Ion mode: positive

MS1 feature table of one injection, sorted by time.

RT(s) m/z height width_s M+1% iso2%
254 100.513 8.8e0 4 - -
254 112.019 1.7e1 4 - -
255 102.015 1.0e1 7 - -
255 110.019 1.1e1 10 - -
256 593.144 2.4e1 4 - -
256 596.516 3.3e1 3 - -
257 529.049 2.8e1 2 - -
257 236.945 6.1e0 7 - -
257 620.128 6.1e0 5 - -
257 1836.402 1.4e1 3 - -
257 1213.310 1.1e1 3 - -
258 619.157 1.6e1 4 - -
258 374.237 1.0e1 3 - -
258 111.980 9.1e0 6 - -
259 338.096 2.2e1 3 - -
259 169.972 6.1e0 4 - -
260 482.223 4.1e1 4 - -
260 128.954 3.9e1 8 - -
260 171.995 1.1e1 5 - -
260 110.025 9.3e0 6 - -
261 111.021 2.6e1 21 - -
261 581.174 1.6e1 4 - -
261 100.508 8.1e0 6 - -
262 593.148 3.8e1 6 - -
262 159.976 9.5e0 7 - -
262 112.959 7.1e0 7 - -
262 151.038 6.7e0 5 - -
263 337.063 3.9e1 3 - -
263 111.980 9.3e0 4 - -
264 169.982 8.1e0 3 - -
264 664.075 2.1e1 7 - -
265 680.114 3.1e1 3 - -
265 663.140 2.1e1 4 - -
265 793.256 1.7e1 4 - -
265 803.202 1.5e1 5 - -
265 1302.266 4.3e1 3 - -
266 177.055 2.1e1 5 - -
266 603.333 5.1e0 3 - -
267 556.178 8.1e0 2 - -
267 593.166 2.8e1 5 - -
